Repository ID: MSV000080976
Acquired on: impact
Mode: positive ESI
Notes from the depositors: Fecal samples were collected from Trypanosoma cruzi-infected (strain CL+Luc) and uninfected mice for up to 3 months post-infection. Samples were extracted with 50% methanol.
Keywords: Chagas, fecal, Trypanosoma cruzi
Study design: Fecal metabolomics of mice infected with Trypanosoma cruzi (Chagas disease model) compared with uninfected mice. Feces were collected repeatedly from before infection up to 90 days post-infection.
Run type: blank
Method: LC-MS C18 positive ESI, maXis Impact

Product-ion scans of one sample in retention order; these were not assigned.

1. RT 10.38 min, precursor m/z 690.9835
mz,intensity
689.4508,25
689.2308,12
688.9733,49
688.7227,64
688.4721,100
688.2204,86
687.9701,91
667.4528,18
380.2506,11
313.1990,12
226.9568,16
216.9312,11
157.1285,22
117.0956,13

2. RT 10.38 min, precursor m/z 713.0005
mz,intensity
710.7418,29
710.4965,36
710.2411,58
709.9855,85
709.7385,100
709.4955,35
692.7093,18
692.4734,30
679.4560,18
583.3971,22
554.8788,19
505.3358,23
226.9532,26
216.9250,27

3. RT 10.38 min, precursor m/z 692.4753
mz,intensity
692.4766,100
690.4630,18
689.4564,23
689.2219,15
688.9709,27
667.7970,13
525.3519,16
496.8358,14
496.3319,15
438.7948,12
438.2922,18
226.9556,29
175.1389,14
117.0974,15

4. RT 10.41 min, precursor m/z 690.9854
mz,intensity
689.4510,27
689.2283,12
688.9745,22
688.7188,47
688.4711,100
688.2250,89
687.9717,77
687.4738,14
667.4772,10
554.3759,13
525.3560,14
431.2812,12
226.9555,22
216.9258,18

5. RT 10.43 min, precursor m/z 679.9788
mz,intensity
678.4133,31
678.2097,18
677.9622,29
677.7130,60
677.4591,100
677.4120,56
677.2146,37
677.1186,11
676.9611,58
496.3304,10
447.2960,12
409.7727,13
409.2699,16
226.9564,15

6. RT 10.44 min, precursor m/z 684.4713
mz,intensity
682.2140,18
682.1356,9
681.9725,28
681.7108,49
681.4659,96
681.2166,100
680.9676,64
680.7114,13
409.2776,10
226.9545,15
216.9273,19
203.1286,10
186.1312,11
87.0509,32

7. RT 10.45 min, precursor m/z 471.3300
mz,intensity
471.3317,100
469.3933,8

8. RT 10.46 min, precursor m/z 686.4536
mz,intensity
686.4577,100
671.1149,6
667.4621,6
598.8981,6
554.3702,8
525.3546,7
496.3305,10
467.3120,11
438.2914,9
226.9544,9
216.9279,8
175.1386,7
117.0952,10
87.0500,20

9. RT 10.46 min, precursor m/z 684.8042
mz,intensity
682.2275,11
681.9698,29
681.7130,53
681.5426,11
681.4687,86
681.2136,100
670.7862,12
540.8487,11
438.2866,14
226.9547,18
216.9271,22
117.0973,16
115.0800,10
87.0513,18

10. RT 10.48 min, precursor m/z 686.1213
mz,intensity
686.1185,100
555.3704,7
540.8574,7
511.3375,7
467.3136,9
341.1971,7
226.9550,8
216.9241,8
203.1322,9
175.1393,8
117.0962,9
115.0804,7
99.0880,7
87.0506,18

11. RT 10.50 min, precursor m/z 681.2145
mz,intensity
681.2158,100
679.4604,23
678.4144,16
677.9617,11
677.7184,19
525.3569,10
496.3319,10
467.3111,11
453.2977,10
433.2837,9
409.2716,11
175.1356,10
117.0975,16
87.0514,20

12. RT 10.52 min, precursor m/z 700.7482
mz,intensity
699.2297,89
698.9632,92
698.4513,100
681.4534,20
681.2081,28
670.4566,16
525.3565,20
496.3300,27
438.2890,19
431.2832,18
409.2717,27
226.9547,56
175.1376,21
158.9676,15
